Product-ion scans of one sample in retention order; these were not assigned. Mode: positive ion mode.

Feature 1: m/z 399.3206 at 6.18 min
95.0842|0.05
97.0981|0.04
107.0835|0.03
109.0667|0.04
115.9595|0.08
121.1018|0.07
123.1118|0.05
125.1301|0.04
125.9919|0.03
133.1004|0.04
133.9733|0.09
135.1159|0.04
137.0589|1.00
137.1354|0.04
138.0585|0.08
138.1350|0.03
148.9615|0.05
149.0921|0.04
151.0732|0.05
161.0563|0.04
163.0726|0.20
177.0900|0.51
178.0946|0.08
189.0869|0.06
189.1563|0.03
191.1059|0.39
205.1219|0.06
213.1853|0.03
247.9353|0.04
271.9402|0.03
334.9352|0.04
337.1993|0.03
353.9653|0.03
379.3298|0.04
383.3333|0.04
391.9586|0.03

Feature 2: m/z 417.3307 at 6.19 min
81.0615|0.05
95.0839|0.12
97.0655|0.05
123.1174|0.04
131.0823|0.07
135.0789|0.08
135.1200|0.05
137.0578|1.00
138.0591|0.18
145.0946|0.06
147.0823|0.05
147.1094|0.06
149.0616|0.05
149.0917|0.06
151.0713|0.08
157.1016|0.04
159.1173|0.10
163.0735|0.34
175.0270|0.04
175.1475|0.12
177.0904|0.89
178.0960|0.07
187.1427|0.05
189.0923|0.07
191.1064|0.57
192.1109|0.04
203.1015|0.04
205.1221|0.06
206.1302|0.04
253.1965|0.06
255.2174|0.04
331.2163|0.06
335.1595|0.05
357.2375|0.05
398.3174|0.04
399.3379|0.04

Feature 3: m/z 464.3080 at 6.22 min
95.0827|0.11
121.0536|0.06
124.0383|0.06
136.0758|0.30
149.0968|0.18
150.0944|0.05
155.0118|0.11
165.0861|0.10
180.1790|0.06
182.1972|0.06
189.1289|0.39
190.1254|0.06
190.9940|0.05
201.1614|0.08
203.0568|0.07
203.1389|0.11
205.1170|0.06
209.1047|0.06
221.1273|0.07
233.0664|0.07
236.1255|0.12
253.1575|0.08
292.2995|1.00
293.3017|0.14
310.3128|0.18
311.3122|0.08
327.2862|0.13
390.2743|0.13
438.1282|0.05
461.2777|0.06
464.3058|0.05

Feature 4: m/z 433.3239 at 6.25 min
107.0846|0.02
109.1008|0.07
121.0648|0.03
133.1010|0.02
135.0773|0.02
135.1112|0.02
137.0587|0.22
145.0995|0.06
147.1145|0.14
149.0983|0.02
149.1293|0.03
159.1149|0.05
161.1320|0.12
162.1296|0.03
163.0721|0.04
163.1492|0.02
173.1349|0.08
177.0897|0.16
187.1480|0.05
189.1650|0.04
191.1057|0.09
199.1482|0.02
201.1621|0.07
213.1658|0.04
215.1804|0.04
252.1782|0.03
255.2092|1.00
256.2110|0.21
271.2051|0.06
273.2206|0.62
274.2263|0.17
289.2146|0.02
357.2800|0.07
415.3183|0.12
416.3218|0.04
433.3250|0.02

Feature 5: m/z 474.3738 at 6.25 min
95.0836|0.05
104.1060|1.00
105.1060|0.06
121.1014|0.04
123.0377|0.05
123.1147|0.04
132.0996|0.32
133.1001|0.07
135.1148|0.06
136.0826|0.04
145.1026|0.03
147.1138|0.06
149.0959|0.22
149.1330|0.04
152.0819|0.04
159.1148|0.07
161.1326|0.07
163.1112|0.04
165.0867|0.09
171.1170|0.04
175.1439|0.10
177.1614|0.13
187.1435|0.10
189.1644|0.14
191.1783|0.06
201.1648|0.04
202.1678|0.06
203.1759|0.11
204.1812|0.05
205.1576|0.23
206.1601|0.08
207.1740|0.04
229.1933|0.04
258.1567|0.03
337.2056|0.06
474.3778|0.89

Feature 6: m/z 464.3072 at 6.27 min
95.0828|0.02
109.1012|0.03
149.0978|0.04
155.0088|0.07
189.1248|0.03
292.2990|1.00
293.3020|0.29
294.3068|0.02
310.3092|0.31
311.3172|0.05
390.2752|0.06
446.2971|0.04

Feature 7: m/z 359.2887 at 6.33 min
93.0678|0.56
95.0846|0.33
105.0693|0.19
107.0841|0.76
109.0988|0.73
119.0841|0.28
121.1000|1.00
123.1161|0.14
133.0990|0.47
135.1161|0.97
136.1199|0.14
145.1004|0.13
147.1176|0.36
149.0930|0.15
149.1306|0.80
150.1334|0.16
151.1095|0.19
159.1155|0.16
161.1336|0.32
163.1111|0.14
163.1481|0.45
173.1341|0.16
175.1458|0.23
177.1257|0.32
177.1624|0.27
181.1193|0.12
187.1486|0.20
189.1628|0.27
195.1372|0.39
201.1645|0.16
203.1784|0.23
207.1369|0.14
209.1537|0.16
235.1699|0.15
249.1844|0.21
323.2711|0.15

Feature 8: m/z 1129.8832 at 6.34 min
135.1158|0.03
137.1323|0.02
149.1317|0.06
155.0701|0.02
163.1474|0.03
169.1230|0.02
177.1615|0.04
181.1217|0.02
189.1623|0.02
191.1789|0.03
195.1367|0.08
203.1795|0.02
205.1581|0.02
205.1946|0.03
209.1530|0.04
217.1942|0.02
223.1691|0.03
231.2105|0.03
235.1697|0.04
245.2265|0.07
249.1859|0.05
263.2002|0.04
277.2153|0.03
323.2725|0.15
324.2764|0.05
341.2841|0.26
342.2891|0.08
359.2935|1.00
360.2970|0.27
361.3017|0.03
377.3054|0.05

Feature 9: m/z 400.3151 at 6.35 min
93.0684|0.15
95.0831|0.24
105.0680|0.17
107.0832|0.52
109.0988|0.38
121.0994|0.43
123.1135|0.15
133.0978|0.19
135.1151|1.00
147.1162|0.32
149.0932|0.11
149.1316|0.74
151.1115|0.12
161.1307|0.23
163.1096|0.13
163.1474|0.51
167.1056|0.11
173.1324|0.14
175.1485|0.14
177.1251|0.21
177.1645|0.22
181.1212|0.18
187.1465|0.21
189.1629|0.38
195.1376|0.27
199.1485|0.12
203.1796|0.33
205.1579|0.13
209.1498|0.11
213.1631|0.19
217.1960|0.14
249.1846|0.22
263.1988|0.14
323.2727|0.32
341.2876|0.11
359.2930|0.44

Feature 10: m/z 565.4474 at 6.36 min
95.0832|0.10
107.0846|0.10
109.0984|0.16
121.0973|0.14
123.1146|0.08
135.1159|0.31
147.1166|0.13
149.1310|0.68
151.1092|0.11
163.1139|0.11
163.1477|0.33
177.1272|0.10
177.1639|0.13
181.1214|0.09
187.1471|0.13
189.1640|0.15
191.1502|0.08
191.1781|0.09
195.1367|0.46
203.1800|0.17
209.1520|0.14
213.1666|0.13
223.1694|0.11
229.1933|0.09
231.2114|0.08
235.1656|0.10
245.2240|0.10
249.1835|0.22
263.1989|0.20
293.2069|0.10
303.2327|0.10
323.2733|0.34
324.2710|0.13
341.2832|0.38
359.2933|1.00
360.2968|0.43

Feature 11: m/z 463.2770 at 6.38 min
93.0691|0.03
95.0827|0.16
98.9825|0.16
105.0677|0.05
107.0841|0.04
109.0985|0.12
119.0859|0.07
121.0937|0.04
123.1140|0.04
124.1152|0.02
127.0142|0.12
133.1012|0.05
135.1195|0.05
149.0912|0.04
149.1285|0.05
150.0984|0.04
151.0771|0.05
151.1154|0.03
151.1478|0.03
155.0085|0.13
161.0984|0.03
161.1330|0.06
165.0905|0.03
166.0931|0.02
175.1483|0.05
177.0881|0.04
183.0400|0.14
201.0526|0.06
205.1208|0.03
245.2245|0.03
263.2372|0.05
264.2381|0.03
292.2978|0.08
337.2715|1.00
338.2763|0.18
339.2780|0.04

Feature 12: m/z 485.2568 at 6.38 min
93.0667|0.12
95.0844|0.10
97.0275|0.05
105.0658|0.05
109.0954|0.06
122.0970|0.05
135.1158|0.10
139.0708|0.05
148.9977|1.00
159.1113|0.05
161.1326|0.05
181.1541|0.06
189.1645|0.08
208.1757|0.04
209.0829|0.05
217.1543|0.05
223.0398|0.08
227.0686|0.08
245.2234|0.08
337.2725|0.84
338.1734|0.05
338.2770|0.23
359.2516|0.08
467.2523|0.07
483.3089|0.05
485.2599|0.17

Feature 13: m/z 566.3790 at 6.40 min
135.1151|0.02
146.0594|0.03
149.1309|0.02
151.0730|0.03
163.1477|0.02
165.0901|1.00
166.0939|0.11
177.0900|0.04
179.1043|0.03
191.1064|0.03
205.1209|0.08
358.2844|0.02
359.2941|0.04
371.2962|0.02
427.3567|0.15
428.3568|0.06

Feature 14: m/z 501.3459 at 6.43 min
98.9834|0.02
136.1104|0.02
182.9729|0.02
190.9628|0.01
197.1882|0.02
200.9870|0.03
218.9946|0.09
220.0001|0.01
220.1152|0.03
221.9991|0.01
228.9800|0.02
257.0086|0.04
319.1961|0.01
328.2894|0.03
332.2712|0.01
335.2567|0.03
337.2068|0.04
337.2711|0.06
356.2168|0.01
367.1922|0.01
375.2160|0.01
415.2524|0.02
433.1898|0.03
433.2609|0.01
434.1921|0.02
451.2733|0.02
473.2032|0.02
483.3405|0.01
498.3517|0.02
499.3409|0.23
501.3532|1.00

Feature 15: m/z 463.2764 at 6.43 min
91.0552|0.05
93.0707|0.03
95.0840|0.16
98.9799|0.17
105.0683|0.06
107.0866|0.05
109.0995|0.19
110.0592|0.04
119.0857|0.05
121.0990|0.05
123.1140|0.06
127.0134|0.14
133.1016|0.09
135.1180|0.11
137.1323|0.05
147.1119|0.04
149.0941|0.11
149.1338|0.07
151.1455|0.04
155.0088|0.14
161.1304|0.08
165.0909|0.12
166.0911|0.04
167.0721|0.04
183.0401|0.15
189.1260|0.06
191.1068|0.06
201.0529|0.08
245.2242|0.06
263.2399|0.04
292.2991|0.35
293.2971|0.04
310.3069|0.07
337.2724|1.00
338.2754|0.28
461.3860|0.03

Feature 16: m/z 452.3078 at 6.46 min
109.1017|0.05
111.1156|0.03
119.0879|0.08
135.1090|0.03
137.0609|0.14
147.1143|0.07
155.0166|0.03
155.0688|0.04
159.1172|0.03
161.1261|0.03
163.0766|0.05
175.1455|0.04
177.0897|0.10
191.1096|0.03
217.1206|0.03
223.0961|0.05
280.3002|1.00
281.3016|0.12
282.3109|0.03
294.3105|0.03
297.2230|0.03
298.3096|0.17
299.3119|0.03
378.2720|0.03
452.3126|0.05

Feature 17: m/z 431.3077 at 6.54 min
121.0632|0.23
131.0835|0.14
135.0775|0.16
139.0746|0.70
143.0878|0.13
145.1008|0.31
147.1173|0.16
149.0918|0.13
149.1327|0.18
157.1012|0.33
159.1202|0.14
161.1312|0.21
173.0956|0.12
175.1086|0.15
177.0929|0.11
187.1439|0.16
199.1534|0.21
201.1623|0.12
210.1365|0.11
223.1511|0.15
225.1619|0.21
226.1662|0.10
236.1545|0.22
241.1944|0.22
251.1795|1.00
252.1792|0.21
253.1925|0.21
255.2104|0.19
267.1752|0.11
269.1887|0.81
270.1910|0.10
271.2094|0.37
272.2111|0.11
273.2207|0.23
287.2005|0.75
289.2190|0.16

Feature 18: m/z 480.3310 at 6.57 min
107.0807|0.03
121.1009|0.04
123.1144|0.05
135.1120|0.04
137.0960|0.05
145.0646|0.04
149.0610|0.04
149.0953|0.19
150.1029|0.03
151.1474|0.03
155.0064|0.12
161.1371|0.06
165.0902|0.50
166.0972|0.05
167.1442|0.04
175.1180|0.04
191.1054|0.06
203.0994|0.04
203.1414|0.03
205.1220|0.04
205.1935|0.05
219.1346|0.03
231.1389|0.03
239.1293|0.12
257.1038|0.04
257.1421|0.20
275.1534|1.00
276.1581|0.14
277.1543|0.04
283.2421|0.05
287.2026|0.04
293.1606|0.21
341.2975|0.04
419.2700|0.03
435.1837|0.04
465.2989|0.03

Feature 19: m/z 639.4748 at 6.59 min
92.0628|0.03
137.0606|0.05
156.0779|0.03
196.1257|0.04
239.1319|0.07
257.1407|0.15
275.1015|0.04
275.1519|1.00
276.1556|0.15
293.1664|0.14
294.1531|0.03
315.1732|0.05
338.2107|0.03
345.2178|0.03
439.3144|0.03
457.3289|0.04
475.2080|0.03
522.2392|0.03
546.3230|0.04
576.2988|0.04

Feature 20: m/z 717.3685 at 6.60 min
141.0703|0.10
147.1172|0.10
171.0293|0.12
199.0506|0.11
209.0842|0.11
239.1113|0.10
257.1416|0.09
275.0139|0.10
282.2955|0.10
297.0686|0.13
307.2232|0.24
335.2128|0.10
337.1892|0.13
361.1779|0.15
375.2427|0.23
388.1600|0.09
429.1851|0.14
451.2357|0.12
454.1311|0.10
465.2262|0.10
467.1841|0.49
491.2596|1.00
492.2129|0.10
492.2621|0.24
493.2495|0.10
517.2903|0.14
533.2517|0.11
535.3008|0.21
539.2504|0.11
567.1001|0.09
615.2731|0.17
657.2891|0.24
685.2800|0.23
715.4235|0.17

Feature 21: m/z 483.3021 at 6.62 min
97.0996|0.07
98.9820|0.37
109.0984|0.17
119.0826|0.12
121.1037|0.07
145.0996|0.07
148.9959|0.10
155.0096|1.00
156.0146|0.09
163.1505|0.11
173.0248|0.11
177.1617|0.07
181.0856|0.13
187.0376|0.22
187.1450|0.12
188.0444|0.09
188.1472|0.08
189.1677|0.08
191.1074|0.06
201.1647|0.06
205.1573|0.13
215.1812|0.07
219.2075|0.06
229.0412|0.07
233.1506|0.07
275.1636|0.06
283.2688|0.12
310.3106|0.13
321.2748|0.30
322.2787|0.14
335.2567|0.12
337.2711|0.09
341.3023|0.57
342.3174|0.13
377.2637|0.06
467.3110|0.07

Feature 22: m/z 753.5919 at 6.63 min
95.0843|0.02
109.0993|0.03
121.0988|0.03
135.1152|0.07
149.1313|0.11
151.1108|0.03
163.1472|0.09
167.1055|0.02
169.1212|0.02
177.1625|0.08
181.1211|0.05
189.1623|0.03
191.1779|0.04
195.1371|0.14
203.1783|0.04
205.1577|0.04
205.1952|0.03
209.1525|0.07
217.1945|0.03
219.1736|0.03
223.1682|0.05
231.2108|0.03
235.1686|0.04
237.1843|0.03
245.2258|0.05
249.1844|0.10
263.2007|0.08
277.2162|0.04
303.2311|0.02
323.2732|0.13
324.2761|0.03
341.2829|0.17
342.2866|0.05
359.2937|1.00
360.2970|0.28
361.3011|0.03

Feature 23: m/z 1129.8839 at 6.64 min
149.1317|0.02
163.1473|0.02
169.1217|0.02
177.1631|0.02
195.1372|0.03
209.1527|0.03
223.1686|0.02
245.2261|0.03
249.1842|0.03
263.2001|0.03
323.2729|0.05
341.2831|0.13
342.2870|0.03
359.2936|1.00
360.2970|0.25
361.3008|0.03

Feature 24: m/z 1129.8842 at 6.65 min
149.1313|0.03
163.1473|0.03
169.1214|0.03
177.1628|0.03
191.1787|0.02
195.1373|0.04
209.1529|0.03
223.1688|0.03
245.2257|0.03
249.1844|0.03
263.1999|0.03
323.2727|0.05
341.2833|0.15
342.2865|0.04
359.2939|1.00
360.2972|0.26
361.3001|0.03

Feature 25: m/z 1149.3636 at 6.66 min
135.1138|0.02
149.1312|0.04
163.1469|0.04
195.1353|0.06
209.1511|0.03
235.1669|0.03
249.1840|0.04
263.2008|0.03
277.2144|0.03
323.2746|0.03
341.2847|0.12
342.2836|0.03
357.2755|0.09
358.2819|0.03
359.2943|1.00
360.2961|0.24
361.3018|0.03
399.2864|0.60
400.2894|0.13
415.2526|0.03
557.4119|0.05
557.9151|0.04
736.5587|0.03
737.0588|0.04
755.5312|0.33
756.5312|0.15
757.5410|0.06
773.0768|0.03
773.5389|0.18
774.5450|0.09
775.5480|0.04
791.5529|0.06
792.5515|0.04
1113.8169|0.05
1114.8156|0.04
1115.8267|0.03

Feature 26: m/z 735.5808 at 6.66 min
95.0849|0.05
109.1002|0.04
121.1007|0.06
123.1144|0.04
135.1160|0.11
149.1314|0.18
151.1083|0.06
163.1467|0.14
167.1038|0.04
169.1219|0.03
177.1254|0.05
177.1626|0.11
181.1200|0.09
189.1649|0.07
191.1416|0.04
191.1794|0.05
195.1364|0.20
203.1782|0.07
205.1612|0.06
205.1940|0.03
209.1536|0.10
213.1617|0.06
217.1935|0.05
223.1695|0.06
231.2106|0.04
245.2258|0.06
249.1826|0.13
263.2001|0.12
264.2050|0.04
277.2162|0.04
323.2711|0.25
324.2765|0.07
341.2841|0.18
342.2859|0.06
359.2938|1.00
360.2967|0.24

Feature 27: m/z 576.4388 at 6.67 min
93.0680|0.07
95.0826|0.12
107.0846|0.06
135.1148|0.20
147.1190|0.10
148.1210|0.05
149.1299|0.29
151.1155|0.06
153.0932|0.07
163.1460|0.16
175.1420|0.10
177.1647|0.18
189.1271|0.05
189.1684|0.11
191.1755|0.06
195.1372|0.18
201.1664|0.05
203.1744|0.07
205.1642|0.09
209.1499|0.16
223.1679|0.21
231.2068|0.07
245.2294|0.08
249.1839|0.13
250.1856|0.07
260.0551|0.14
263.2009|0.17
323.2690|0.11
341.2859|0.13
359.2910|0.63
360.2924|0.17
381.2747|0.22
399.2869|1.00
400.2891|0.24
415.2545|0.06
482.3004|0.07

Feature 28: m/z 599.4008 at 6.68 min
133.0992|0.06
137.0941|0.06
143.0829|0.06
145.0991|0.08
147.0789|0.09
147.1117|0.06
151.0733|0.11
157.0994|0.09
159.0820|0.05
159.1167|0.12
161.0968|0.05
163.1101|0.06
165.0899|0.61
166.0925|0.12
171.1187|0.08
183.1162|0.12
185.1323|0.09
187.1454|0.06
191.1080|0.05
197.1326|0.05
199.1089|0.06
203.1429|0.34
204.1470|0.06
211.1473|0.13
221.1534|1.00
222.1573|0.17
233.1543|0.06
247.1657|0.21
287.1998|0.22
299.2013|0.06
313.2145|0.07
327.2318|0.10
391.2674|0.06
413.2671|0.06
427.2801|0.09
599.4052|0.20

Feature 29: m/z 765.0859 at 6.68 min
109.0963|0.03
135.1183|0.05
149.1307|0.11
163.1471|0.08
177.1328|0.03
177.1628|0.06
181.1174|0.04
191.1477|0.03
191.1764|0.05
195.1383|0.15
203.1759|0.03
205.1596|0.03
207.1396|0.03
209.1552|0.06
223.1662|0.04
231.2060|0.04
235.1684|0.04
249.1864|0.04
263.1995|0.07
277.2134|0.05
289.2198|0.03
323.2776|0.06
324.2736|0.04
341.2848|0.11
342.2809|0.05
357.2814|0.03
359.2938|0.68
360.2925|0.11
381.2754|0.15
382.2788|0.04
399.2330|0.04
399.2861|1.00
400.2906|0.29
401.2928|0.05
433.2592|0.03
763.4234|0.06

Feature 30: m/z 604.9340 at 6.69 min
109.0976|0.06
121.1007|0.16
123.1157|0.06
135.1158|0.07
149.1259|0.10
156.0462|0.51
157.0474|0.06
161.1355|0.07
163.1479|0.09
173.0727|0.16
184.0416|0.47
185.0397|0.06
195.1379|0.09
201.0687|0.18
209.1528|0.11
229.1546|0.44
230.1605|0.06
235.1666|0.07
249.1839|0.08
263.2024|0.08
269.1320|0.07
323.2777|0.07
332.1652|0.14
351.1811|0.05
357.2835|0.07
359.2931|0.42
360.2957|0.12
397.2375|0.18
415.2497|0.52
416.2555|0.27
433.2618|1.00
434.2622|0.29
435.2726|0.05
437.2645|0.08
451.2337|0.06
451.2740|0.11

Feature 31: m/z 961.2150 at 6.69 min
97.0955|0.05
101.0447|0.05
195.1356|0.10
203.1824|0.08
223.1561|0.06
231.2136|0.05
249.1806|0.07
249.2559|0.06
263.1918|0.08
267.2670|0.46
268.2741|0.06
323.2759|0.10
341.3065|0.87
342.3103|0.23
357.2798|0.16
359.2920|1.00
360.2953|0.24
361.3005|0.05
399.2861|0.31
400.2832|0.05
415.2511|0.08
433.2660|0.22
434.2643|0.05
499.3882|0.06
515.2336|0.06
557.9073|0.07
567.3173|0.05
644.0040|0.10
755.5296|0.27
756.5425|0.20
757.5381|0.14
773.5363|0.29
774.5425|0.11
791.5281|0.06
792.5562|0.08
793.5479|0.05

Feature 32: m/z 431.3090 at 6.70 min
95.0846|0.15
109.1002|0.19
121.0967|0.21
131.0848|0.22
133.0997|0.45
135.1160|0.18
145.0982|0.33
146.1031|0.18
147.1157|0.30
149.0950|0.79
150.0547|0.17
151.0737|0.69
157.1005|0.22
159.1164|0.30
161.0964|0.15
161.1306|0.55
173.1330|0.69
179.0368|0.26
185.1332|0.23
187.1463|0.41
191.1064|0.21
191.1390|0.18
199.1471|0.29
203.1437|0.17
255.2100|1.00
271.2027|0.19
273.2234|0.81
274.2221|0.15
281.2262|0.51
299.2370|0.90
317.2469|0.23
395.2924|0.52
396.2970|0.16
413.3034|0.61
415.3226|0.19
429.3156|0.88

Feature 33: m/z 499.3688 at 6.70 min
86.0917|0.02
91.0574|0.03
105.0730|0.02
123.0377|0.02
155.0120|0.03
174.0747|0.03
184.0775|0.04
199.1485|0.03
215.1443|0.02
218.9902|0.02
227.0655|0.02
227.1109|0.02
239.1665|0.02
245.1507|0.02
270.1067|0.02
397.2404|0.03
415.2505|0.09
433.2590|0.23
451.2710|0.46
452.2813|0.05
462.3211|0.02
469.2829|0.02
469.3640|0.32
470.3708|0.11
481.3194|0.03
482.3130|0.02
485.2839|0.03
497.2550|0.02
497.3481|0.13
499.3748|1.00

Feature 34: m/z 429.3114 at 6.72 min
105.0657|0.06
107.0858|0.07
109.1016|0.05
115.0338|0.16
121.1010|0.06
133.0999|0.06
147.1209|0.06
149.0957|0.37
151.0744|0.23
159.1176|0.08
161.1304|0.09
163.1516|0.05
171.1171|0.08
173.1328|0.11
175.1479|0.08
185.1320|0.09
187.1482|0.18
189.1265|0.05
191.1049|0.06
199.1484|0.05
211.1491|0.06
213.1632|0.09
215.1407|0.05
225.1641|0.05
241.1926|0.08
243.2097|0.05
269.1898|0.10
271.2031|0.05
273.2291|0.06
281.2220|0.15
287.2000|0.06
297.2218|0.05
299.2394|0.23
395.2952|0.19
413.3017|0.11
429.3170|1.00

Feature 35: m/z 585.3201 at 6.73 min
78.0119|0.05
93.0709|0.05
95.0799|0.07
97.1025|0.05
105.0711|0.05
109.1009|0.11
111.1160|0.17
123.1153|0.18
133.1048|0.05
135.1167|0.05
159.1118|0.09
190.9919|0.07
247.1308|0.05
249.2632|0.07
267.2674|0.53
268.2708|0.09
285.2784|0.26
331.1255|0.05
341.3030|1.00
342.3055|0.19
343.3131|0.07
359.3212|0.05
367.2607|0.05
388.2344|0.05
393.9739|0.09
405.2133|0.05
411.9849|0.08
413.9829|0.05
455.9890|0.10
475.9898|0.05
493.3371|0.05
541.2570|0.05
545.6553|0.05
558.0162|0.45
583.3701|0.05
583.4270|0.05

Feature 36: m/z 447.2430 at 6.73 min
118.0682|0.04
123.0812|0.07
134.9837|0.08
135.0447|0.04
135.0806|0.07
149.0962|0.57
150.0663|0.06
150.0936|0.08
151.0737|1.00
151.1139|0.04
152.0779|0.08
159.0824|0.04
165.0880|0.06
176.9932|0.04
177.0920|0.08
183.0449|0.04
189.0900|0.06
189.1213|0.08
191.1083|0.33
205.1230|0.09
217.1223|0.04
219.1416|0.06
231.1445|0.05
313.2733|0.13
314.2794|0.04
327.2292|0.05
412.3370|0.20
444.2999|0.04
447.2436|0.12

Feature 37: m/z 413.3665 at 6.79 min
84.0799|0.36
85.0819|0.07
95.0862|0.06
107.0867|0.08
109.0667|0.05
119.0818|0.06
123.0795|0.06
129.1011|0.10
130.0840|0.38
131.0888|0.05
145.0996|0.04
147.1146|0.09
150.0667|0.04
151.0733|1.00
152.0802|0.07
157.1065|0.04
164.0823|0.05
165.0871|0.04
173.0975|0.09
175.0776|0.07
177.0901|0.19
178.0897|0.04
188.0769|0.06
189.0902|0.04
191.1041|0.52
192.1094|0.09
203.1060|0.05
205.1188|0.22
209.1329|0.04
213.1576|0.07
217.1226|0.06
273.2198|0.04
281.2222|0.04
339.2317|0.05
341.2513|0.05
397.3157|0.04

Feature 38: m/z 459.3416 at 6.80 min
109.0730|0.03
119.0819|0.06
137.0971|0.12
147.0771|0.04
148.1256|0.03
149.0954|0.09
159.1191|0.04
163.0763|0.03
165.0907|1.00
166.0942|0.16
167.0967|0.03
177.1607|0.03
179.0724|0.03
201.1314|0.03
203.1086|0.05
205.1253|0.04
218.0813|0.03
233.1529|0.03
247.2014|0.03
251.0806|0.03
280.2386|0.03
321.1976|0.03
340.2150|0.03
407.2025|0.03
433.2619|0.03
434.2717|0.03
435.2803|0.04
451.2615|0.04
457.3297|0.10

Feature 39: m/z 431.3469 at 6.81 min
95.0845|0.04
105.0686|0.06
107.0839|0.05
119.0844|0.03
123.0782|0.08
133.0999|0.04
134.1084|0.03
135.1168|0.06
145.0992|0.06
147.1141|0.08
149.1290|0.05
151.0742|1.00
152.0768|0.13
159.1174|0.04
161.1316|0.78
162.1341|0.10
163.1058|0.04
165.0884|0.05
173.0962|0.04
173.1342|0.05
177.0894|0.11
191.1056|0.36
192.1127|0.04
197.1307|0.04
199.1448|0.04
201.1638|0.05
205.1227|0.11
215.1813|0.04
253.1946|0.28
255.2098|0.06
271.2045|0.37
272.2062|0.04
273.2197|0.11
289.2165|0.70
290.2188|0.09
429.3185|0.03

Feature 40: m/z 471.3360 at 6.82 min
110.0745|0.05
119.0866|0.04
133.0853|0.04
135.1145|0.07
137.0565|0.03
151.0774|0.03
164.0872|0.04
165.0890|0.08
183.0471|0.04
203.1042|0.03
205.0889|0.03
205.1254|0.04
217.1615|0.03
251.0980|0.03
271.2016|0.03
283.2053|0.03
321.2753|0.26
322.2864|0.07
343.6512|0.03
431.2437|0.04
471.3428|1.00

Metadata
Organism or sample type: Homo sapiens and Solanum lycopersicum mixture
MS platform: maXis
Serum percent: 0
Extract: 70/30 methanol/water, SPE Oasis HLB
Material: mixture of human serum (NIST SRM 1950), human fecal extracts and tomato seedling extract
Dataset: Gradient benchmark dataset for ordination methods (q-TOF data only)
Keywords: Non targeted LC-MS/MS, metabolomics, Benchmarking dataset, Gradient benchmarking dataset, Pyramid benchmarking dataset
